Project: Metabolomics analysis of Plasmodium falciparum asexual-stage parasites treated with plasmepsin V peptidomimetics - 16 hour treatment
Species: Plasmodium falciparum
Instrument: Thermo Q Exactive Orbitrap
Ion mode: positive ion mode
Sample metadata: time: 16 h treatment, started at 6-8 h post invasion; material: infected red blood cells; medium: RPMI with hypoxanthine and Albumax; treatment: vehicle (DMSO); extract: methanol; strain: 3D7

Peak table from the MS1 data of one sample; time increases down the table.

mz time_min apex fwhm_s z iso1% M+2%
314.280 8.65 3.4e4 6 - - -
705.837 8.67 1.6e5 101 - - -
926.784 8.67 1.6e5 125 - - -
1074.736 8.67 8.0e4 13 - - -
383.216 8.67 6.9e4 23 - - -
838.681 8.67 3.7e4 17 - - -
177.054 8.67 3.5e4 30 - - -
614.809 8.68 8.4e4 30 - - -
226.180 8.68 5.6e4 7 - - -
132.965 8.68 5.0e4 5 - - -
151.032 8.68 4.3e4 7 - - -
695.849 8.68 3.9e4 9 - - -
204.123 8.68 3.8e4 6 - - -
1000.274 8.68 3.5e4 9 - - -
251.164 8.70 7.3e4 8 - - -
130.966 8.70 6.6e4 4 - - -
250.160 8.70 5.0e4 6 - - -
304.248 8.70 4.2e4 7 - - -
231.185 8.70 4.0e4 8 - - -
173.128 8.70 3.8e4 4 - - -
789.819 8.72 1.5e5 126 - - -
300.204 8.72 7.8e4 11 2 32 -
558.201 8.72 3.8e4 17 - - -
654.828 8.73 2.1e5 111 - - -
895.783 8.73 8.6e4 16 - - -
464.835 8.73 6.9e4 4 - - -
1095.249 8.73 5.3e4 8 - - -
843.725 8.73 4.6e4 14 - - -
1011.764 8.73 4.1e4 14 - - -
622.356 8.73 3.5e4 12 - - -
968.774 8.75 2.1e5 109 - - -
801.310 8.75 5.2e4 19 - - -
341.885 8.75 4.7e4 13 - - -
761.584 8.75 4.3e4 9 - - -
928.755 8.75 4.0e4 15 - - -
720.774 8.75 3.7e4 7 - - -
466.843 8.76 5.7e4 12 - - -
265.179 8.76 4.3e4 8 - - -
163.075 8.76 4.0e4 10 - - -
272.233 8.76 3.9e4 5 - - -
